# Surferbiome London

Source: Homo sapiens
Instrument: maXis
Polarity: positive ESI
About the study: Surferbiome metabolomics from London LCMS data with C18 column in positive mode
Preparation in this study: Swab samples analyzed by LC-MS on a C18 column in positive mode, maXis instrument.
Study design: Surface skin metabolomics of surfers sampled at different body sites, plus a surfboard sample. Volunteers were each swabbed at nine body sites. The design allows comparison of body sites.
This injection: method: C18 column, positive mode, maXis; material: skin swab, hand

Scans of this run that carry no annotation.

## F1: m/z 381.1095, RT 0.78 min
173.139 50
181.083 48
183.098 51
211.090 34
218.798 45
223.097 100
225.111 48
227.999 32
239.000 34
268.138 34
297.129 33
301.117 32
333.163 33
347.095 32

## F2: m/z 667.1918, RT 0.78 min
167.067 43
197.039 43
244.965 57
253.117 46
302.201 56
337.099 69
352.228 43
353.081 100
354.087 66
365.135 48
388.068 50
449.129 46
487.080 46
493.140 43

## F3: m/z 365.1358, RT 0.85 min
151.114 10
153.117 10
157.080 10
160.049 10
169.023 9
185.082 14
204.127 11
217.069 10
225.067 10
257.077 10
313.167 11
359.122 12
363.036 10
365.138 100

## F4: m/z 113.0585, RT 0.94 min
85.064 19
88.114 9
95.048 16
95.085 7
113.058 100

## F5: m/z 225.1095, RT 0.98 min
85.100 24
109.099 27
114.096 22
123.079 31
135.081 25
137.096 23
139.074 22
167.065 26
191.143 33
193.066 34
209.153 38
215.074 22
223.100 25
225.111 100

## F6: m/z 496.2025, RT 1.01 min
115.035 11
141.088 9
150.060 6
185.080 25
207.100 6
281.096 7
284.130 6
302.104 7
309.145 8
337.104 100
338.109 30
347.138 7
365.135 14
443.159 6

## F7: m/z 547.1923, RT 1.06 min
185.117 10
195.113 10
213.018 10
233.075 31
287.046 11
323.691 10
333.209 10
337.105 100
338.110 21
339.109 11
351.136 11
366.137 15
403.111 11
440.982 10

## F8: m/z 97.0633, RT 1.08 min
88.020 27
94.070 29
97.063 100

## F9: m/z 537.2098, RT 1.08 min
149.059 7
225.110 32
226.111 7
232.051 6
245.114 8
258.146 7
335.127 7
337.105 100
337.163 9
338.108 25
339.108 8
357.054 7
362.146 6
365.137 14

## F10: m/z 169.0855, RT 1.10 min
97.067 48
103.055 45
110.006 54
113.963 46
123.080 48
123.962 43
126.035 53
135.044 50
150.045 48
151.092 48
152.051 48
152.083 47
157.030 50
169.087 100

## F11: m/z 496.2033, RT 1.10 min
153.060 6
185.080 32
185.112 8
186.090 6
260.062 6
262.981 6
282.110 7
323.146 7
337.104 100
337.161 11
338.108 29
347.127 8
365.139 10
377.065 6

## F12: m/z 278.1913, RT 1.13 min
105.070 97
118.083 49
120.032 59
129.066 53
137.091 57
180.076 57
191.084 56
197.061 51
220.114 50
233.132 56
241.139 48
243.161 55
259.127 51
278.192 100

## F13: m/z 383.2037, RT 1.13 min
83.869 24
124.077 26
155.108 27
181.084 30
183.099 50
199.099 29
205.100 23
209.083 30
221.080 24
223.094 100
224.096 35
225.108 56
243.055 25
367.080 37

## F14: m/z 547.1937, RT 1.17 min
165.049 11
178.057 11
233.077 24
234.077 11
254.242 10
299.147 10
303.187 10
337.106 100
338.108 34
340.091 13
359.104 10
365.141 12
527.004 12
545.132 10

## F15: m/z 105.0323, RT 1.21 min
105.032 100

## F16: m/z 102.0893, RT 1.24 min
79.018 68
83.048 22
88.020 14
90.973 9
97.028 53
102.092 100

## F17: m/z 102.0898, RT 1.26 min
84.958 27
88.022 100
97.033 69
102.089 97

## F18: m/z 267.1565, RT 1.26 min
105.028 35
107.044 22
125.069 21
132.968 27
139.039 25
153.056 22
161.089 22
167.103 24
186.089 21
205.088 22
209.087 19
211.143 24
251.091 28
267.154 100

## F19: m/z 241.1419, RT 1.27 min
97.033 50
107.083 47
109.098 50
125.031 42
141.093 50
143.067 42
143.107 59
160.995 55
177.095 45
183.099 100
195.121 47
215.044 48
223.171 47
232.051 50

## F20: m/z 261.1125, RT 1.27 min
93.072 32
109.061 31
115.078 28
127.075 34
149.098 30
153.084 29
180.097 41
188.074 30
205.037 28
216.130 28
227.126 37
227.165 30
233.127 30
261.111 100

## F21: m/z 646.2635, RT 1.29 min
106.033 18
149.058 100
150.040 15
150.062 27
177.993 19
183.100 16
199.025 17
307.149 27
315.124 62
316.124 16
323.065 18
332.154 29
333.156 16
337.107 62

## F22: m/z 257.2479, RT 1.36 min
86.069 47
122.037 49
139.072 44
141.093 43
143.098 42
163.074 100
171.027 47
185.044 44
197.147 52
203.106 43
231.092 46
239.151 54
248.101 43
257.249 85

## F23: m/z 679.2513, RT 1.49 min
199.072 6
230.895 3
243.092 3
300.048 3
306.957 3
337.104 54
338.106 10
348.240 4
365.136 100
365.300 3
366.139 22
367.143 8
427.141 4
522.136 3

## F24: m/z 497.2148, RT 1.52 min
155.108 4
167.074 6
174.954 3
185.079 16
186.083 4
233.850 4
281.100 5
295.105 4
309.096 4
316.666 3
323.144 3
337.105 100
338.107 25
339.111 5

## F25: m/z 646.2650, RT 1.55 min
149.031 14
149.060 100
151.065 15
167.042 16
285.162 16
315.122 67
315.157 24
329.139 17
332.150 23
337.105 55
344.146 13
371.127 14
417.180 13
489.179 15

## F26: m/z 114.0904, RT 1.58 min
87.083 2
96.076 3
97.024 2
97.063 10
97.080 2
98.056 2
104.032 3
114.090 100

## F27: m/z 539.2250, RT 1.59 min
157.085 8
197.069 7
223.101 9
225.049 7
225.108 26
237.074 6
249.070 6
279.120 6
337.106 100
338.107 29
365.135 18
367.183 6
369.117 8
375.164 7

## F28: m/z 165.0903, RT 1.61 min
78.018 47
105.035 55
107.038 46
109.065 47
119.084 100
120.078 48
123.081 62
137.095 52
139.073 67
143.998 51
147.080 43
148.106 48
149.063 37
165.093 90

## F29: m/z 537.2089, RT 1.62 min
149.063 11
162.107 7
224.093 6
225.109 12
233.176 7
267.110 6
297.119 8
337.105 100
337.185 6
338.106 19
365.134 14
366.142 7
421.148 6
439.305 7

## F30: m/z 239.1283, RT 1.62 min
91.054 48
105.029 100
106.033 54
123.012 46
133.084 48
149.143 45
150.060 48
151.038 45
162.059 48
163.076 66
179.070 60
197.033 46
203.061 46
223.093 46

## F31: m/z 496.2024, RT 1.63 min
115.037 8
153.053 8
167.069 11
185.082 20
227.095 7
228.093 10
281.104 9
305.218 7
308.666 7
317.122 7
337.106 100
337.150 9
338.108 32
339.107 7

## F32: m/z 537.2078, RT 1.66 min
195.101 6
205.051 7
217.017 6
223.093 10
225.114 9
281.243 6
301.048 5
336.183 6
337.104 100
338.106 33
339.110 7
364.666 5
365.135 17
373.119 5

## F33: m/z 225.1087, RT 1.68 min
93.070 20
98.982 23
105.065 19
115.979 22
123.041 18
145.889 19
161.139 19
162.115 21
165.003 19
172.084 24
191.033 22
207.137 33
209.119 24
225.111 100

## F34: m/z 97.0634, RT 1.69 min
96.041 20
97.004 16
97.037 17
97.064 100

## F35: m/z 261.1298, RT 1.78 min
105.038 18
137.099 19
151.079 24
153.090 30
156.072 18
156.107 18
159.097 17
169.085 18
181.048 20
200.123 17
227.089 20
227.159 28
245.136 18
261.129 100

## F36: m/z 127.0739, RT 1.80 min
81.029 42
81.066 63
84.051 25
85.027 38
96.037 25
99.081 36
109.061 54
109.080 25
110.070 33
124.989 32
127.074 100

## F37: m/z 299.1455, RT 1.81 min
115.077 27
162.992 26
165.089 25
184.072 26
199.106 27
221.079 26
263.106 28
280.150 27
281.023 28
281.151 26
297.088 30
297.133 36
297.166 30
299.146 100

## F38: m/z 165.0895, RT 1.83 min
100.080 66
106.037 72
106.051 54
107.085 66
109.063 65
119.084 64
121.062 56
123.083 56
124.086 71
137.096 62
139.072 84
147.079 99
148.111 66
165.091 100

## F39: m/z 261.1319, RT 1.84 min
102.059 12
125.091 18
137.105 13
141.089 21
151.076 13
153.093 20
157.115 13
209.113 13
221.080 13
227.100 21
227.123 21
228.131 14
229.096 14
261.133 100

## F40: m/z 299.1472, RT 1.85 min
89.057 27
93.068 28
127.075 29
147.077 26
159.122 29
177.109 27
211.041 32
219.098 33
237.034 26
257.247 26
277.078 33
281.140 52
283.156 37
299.146 100

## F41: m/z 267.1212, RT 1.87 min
128.074 35
131.107 36
139.046 35
149.102 37
153.050 40
173.045 37
174.961 39
192.073 40
220.076 40
223.121 38
228.158 35
248.186 35
249.152 36
267.124 100

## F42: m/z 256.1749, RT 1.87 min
97.075 21
105.032 21
106.031 19
107.051 19
121.099 19
133.084 24
151.074 19
163.074 26
167.152 20
211.202 19
213.035 26
219.206 23
239.150 100
240.147 54

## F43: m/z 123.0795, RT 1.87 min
79.050 10
81.065 13
91.024 13
95.054 15
95.085 17
102.033 18
105.071 15
107.083 19
118.101 18
123.080 100

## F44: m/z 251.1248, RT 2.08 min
93.074 11
95.081 10
103.047 10
121.106 9
192.106 10
197.116 20
199.126 10
204.067 9
205.116 13
211.075 10
215.088 16
215.128 14
216.095 10
251.126 100

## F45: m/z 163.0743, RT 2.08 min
97.027 23
98.914 16
105.033 57
116.030 18
116.077 13
117.090 14
120.077 17
121.025 17
129.088 13
142.032 14
144.098 16
146.143 13
148.055 14
163.075 100

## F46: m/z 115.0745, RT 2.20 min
97.063 25
97.991 19
115.075 100

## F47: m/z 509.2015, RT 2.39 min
211.077 67
212.080 21
249.087 15
251.125 100
253.087 32
267.118 29
283.152 43
295.092 21
305.137 16
311.127 35
323.144 25
325.159 17
337.106 16
347.148 42

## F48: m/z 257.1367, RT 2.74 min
111.080 32
117.053 20
133.100 18
141.091 24
165.091 23
169.086 21
181.087 20
197.113 20
221.113 20
221.154 25
238.154 17
239.130 34
240.158 19
257.138 100

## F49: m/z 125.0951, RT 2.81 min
83.044 6
83.082 14
97.098 9
107.084 13
108.046 14
125.095 100

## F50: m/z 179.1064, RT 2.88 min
96.092 27
101.089 23
114.097 24
121.064 35
121.100 37
125.100 26
129.053 25
137.096 23
138.031 24
149.058 27
161.055 23
161.114 24
162.084 26
179.108 100

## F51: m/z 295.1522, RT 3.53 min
125.095 14
129.050 10
133.048 9
135.078 7
135.115 8
167.146 16
181.124 8
191.104 14
248.200 14
276.196 7
277.147 9
279.160 13
293.208 9
295.152 100

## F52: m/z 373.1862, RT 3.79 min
135.078 44
149.057 57
155.105 42
169.087 29
171.105 45
175.109 36
183.101 49
185.085 29
214.117 31
289.122 28
335.221 32
339.210 31
354.206 39
373.189 100

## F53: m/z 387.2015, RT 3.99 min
123.080 35
125.058 34
143.071 26
157.085 24
167.069 26
179.107 27
183.112 23
189.111 34
333.209 27
335.223 36
351.218 45
352.218 23
355.210 25
387.204 100

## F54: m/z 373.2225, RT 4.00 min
99.043 42
107.083 21
125.095 36
145.101 26
149.059 31
153.090 23
155.107 25
157.085 23
213.112 21
245.140 31
321.176 24
337.201 22
355.209 41
373.223 100

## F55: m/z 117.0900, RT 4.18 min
99.041 68
113.841 33
117.089 100

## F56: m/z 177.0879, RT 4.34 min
93.067 19
95.081 17
105.069 23
121.099 19
131.102 20
133.103 19
141.086 30
144.079 25
147.048 22
157.025 21
158.960 19
159.104 21
161.059 24
177.088 100

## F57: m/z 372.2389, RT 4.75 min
107.085 68
109.103 42
149.058 49
155.108 52
167.104 100
183.070 48
183.099 55
189.112 74
207.099 42
319.188 45
337.208 74
353.269 55
355.209 89
356.213 68

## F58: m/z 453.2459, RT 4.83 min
93.068 3
109.098 3
163.109 4
171.103 5
173.141 3
181.121 3
207.138 3
209.112 3
225.108 3
227.126 10
433.309 3
451.223 4
451.265 7
453.248 100

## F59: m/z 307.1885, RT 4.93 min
95.083 45
123.043 34
123.080 33
205.142 36
208.128 34
254.146 35
271.164 33
271.204 48
273.186 52
288.162 36
289.145 37
289.180 42
291.196 43
307.188 100

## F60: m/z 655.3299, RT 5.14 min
183.102 19
225.113 19
227.126 31
289.175 21
337.104 23
338.108 36
469.247 28
621.329 21
639.329 20
640.360 19
652.316 26
652.386 22
653.344 37
655.331 100

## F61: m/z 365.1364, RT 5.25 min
152.993 21
180.988 30
211.099 13
222.145 14
229.204 11
237.055 14
249.147 14
301.152 10
311.127 19
329.234 17
330.235 14
347.218 12
349.175 11
365.138 100

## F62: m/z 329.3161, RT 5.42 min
105.032 16
149.059 100
237.225 14
238.223 13
268.263 54
269.269 24
277.216 35
293.210 14
295.225 21
296.232 10
311.213 16
311.245 11
313.241 10
329.316 33

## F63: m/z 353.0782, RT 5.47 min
112.075 28
115.077 29
143.106 29
175.130 27
177.137 33
211.092 27
222.151 28
254.175 27
257.150 29
319.232 28
335.249 39
337.810 31
351.216 28
353.080 100

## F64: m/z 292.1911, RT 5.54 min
109.067 37
122.096 52
123.077 38
129.089 24
135.083 25
139.117 26
149.095 25
160.082 41
172.110 24
179.107 24
193.159 25
218.110 24
275.165 38
292.192 100

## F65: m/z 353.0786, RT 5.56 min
98.066 64
110.022 66
151.114 59
160.117 57
169.158 53
221.056 59
221.126 59
279.237 54
292.273 62
317.212 66
350.198 54
351.210 69
351.243 98
353.079 100

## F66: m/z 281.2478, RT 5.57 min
83.084 37
85.098 36
93.067 61
97.100 90
109.099 61
123.080 36
123.116 41
125.131 41
135.114 41
179.141 53
208.184 40
245.225 71
263.235 100
281.249 73

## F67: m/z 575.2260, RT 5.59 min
227.130 18
245.138 19
261.109 36
262.110 7
293.208 7
297.206 6
337.105 100
338.109 11
539.327 10
541.337 6
557.329 9
557.367 6
558.329 6
559.349 6

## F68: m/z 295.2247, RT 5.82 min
97.102 20
109.100 38
111.118 20
154.087 20
167.115 19
180.099 30
237.224 19
255.233 47
265.152 19
277.185 30
277.217 35
279.229 43
293.209 24
295.225 100

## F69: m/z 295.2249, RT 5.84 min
95.083 21
111.079 16
135.081 13
137.091 13
153.089 13
164.113 16
195.143 13
237.222 16
253.108 13
259.152 12
259.235 15
277.216 19
293.216 19
295.225 100

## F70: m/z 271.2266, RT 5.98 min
97.100 4
99.080 4
109.101 7
111.116 7
123.116 4
133.098 4
135.118 5
137.130 4
217.195 8
225.227 5
235.205 10
236.209 5
253.217 11
271.228 100

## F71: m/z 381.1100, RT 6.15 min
98.104 12
142.091 13
236.038 15
240.200 12
277.187 12
277.264 12
288.264 12
290.191 11
310.051 13
322.314 19
345.250 20
365.267 20
379.273 13
381.111 100

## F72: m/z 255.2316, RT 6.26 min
95.084 97
97.061 100
97.099 93
105.030 61
109.102 82
111.113 98
125.095 60
129.090 60
135.118 75
139.111 75
163.076 92
219.211 77
237.222 90
255.228 79

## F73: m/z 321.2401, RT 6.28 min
97.102 8
99.077 11
100.077 8
125.129 13
163.109 9
180.997 8
183.138 7
203.183 9
281.249 13
303.227 8
304.237 8
305.295 7
319.221 18
321.241 100

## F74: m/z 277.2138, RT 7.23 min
82.880 6
86.944 6
91.053 5
97.102 5
105.069 5
141.067 5
163.111 5
166.090 10
178.083 6
180.110 7
192.087 5
205.098 6
259.156 7
277.216 100

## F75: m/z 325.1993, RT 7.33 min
91.053 7
93.070 6
99.075 6
133.101 8
153.865 6
178.065 7
178.168 7
179.140 6
195.179 6
197.153 6
277.212 8
291.280 8
309.276 9
325.199 100

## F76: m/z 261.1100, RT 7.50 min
98.035 7
101.057 8
132.087 5
143.106 8
157.008 7
173.142 6
174.140 9
182.130 6
186.087 7
201.044 6
209.151 6
227.164 18
248.287 6
261.111 100

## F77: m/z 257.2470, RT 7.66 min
89.060 47
92.061 28
96.090 22
109.099 22
111.042 32
149.153 18
163.073 100
163.111 41
164.079 29
164.146 22
178.171 20
183.097 18
239.133 41
257.249 88

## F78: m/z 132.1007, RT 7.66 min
86.079 14
86.095 88
92.948 13
96.990 3
109.870 14
111.019 13
113.962 6
114.965 11
132.100 100

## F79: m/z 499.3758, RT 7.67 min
144.081 41
175.146 56
175.169 42
189.163 94
191.178 64
231.122 61
247.169 54
249.182 40
355.260 40
381.272 55
483.361 40
496.351 43
497.353 100
499.368 98

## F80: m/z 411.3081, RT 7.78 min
95.083 9
117.088 11
133.960 9
209.153 9
213.186 9
224.197 8
254.181 8
285.227 9
295.232 10
324.371 11
355.328 9
393.339 11
409.345 18
411.307 100

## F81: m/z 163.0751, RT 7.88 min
105.031 47
106.035 10
107.059 17
135.041 7
135.967 12
145.064 16
163.073 100

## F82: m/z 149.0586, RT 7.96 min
105.031 29
105.132 3
106.039 9
149.059 100

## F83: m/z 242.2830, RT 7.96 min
106.968 9
117.090 15
122.092 13
149.092 12
150.101 16
151.990 25
183.102 10
201.179 14
205.014 9
207.141 24
209.148 14
229.005 18
242.285 100

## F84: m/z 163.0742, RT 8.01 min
105.033 40
106.037 11
146.026 26
149.948 27
163.075 100

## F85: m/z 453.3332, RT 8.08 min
175.148 7
187.147 12
188.148 12
191.106 7
191.183 7
201.163 10
203.178 7
205.196 8
239.137 7
243.174 7
416.355 8
451.261 8
451.347 18
453.333 100

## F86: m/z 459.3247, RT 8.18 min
81.068 11
109.101 15
121.098 11
122.096 12
135.114 19
143.107 16
149.133 14
196.005 11
233.118 11
249.136 16
381.319 16
441.375 19
457.355 18
459.325 100

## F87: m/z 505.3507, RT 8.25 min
83.048 15
122.070 13
123.087 15
131.084 17
133.104 14
163.111 18
166.126 14
179.138 13
189.123 14
204.886 15
257.223 14
283.265 32
503.347 27
505.347 100

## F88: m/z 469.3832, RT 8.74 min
93.068 13
138.129 8
149.057 11
155.081 7
181.123 7
221.201 7
261.185 7
267.120 7
270.247 14
271.241 9
359.254 7
364.286 7
467.357 12
469.384 100

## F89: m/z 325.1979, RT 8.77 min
125.133 9
139.985 7
158.961 8
162.107 8
175.132 9
177.127 10
183.100 7
186.152 8
189.123 10
190.026 10
253.146 11
267.263 11
289.155 10
325.198 100

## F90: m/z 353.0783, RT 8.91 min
98.982 16
114.136 16
115.111 17
151.091 22
152.100 17
158.956 21
161.137 15
271.170 17
295.295 17
309.228 21
311.185 16
339.321 16
351.172 17
351.213 100

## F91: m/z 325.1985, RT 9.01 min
87.043 14
115.077 13
187.113 9
223.121 11
223.204 9
244.160 11
261.897 12
273.181 9
303.682 10
307.212 9
309.210 9
309.260 9
319.826 11
325.200 100
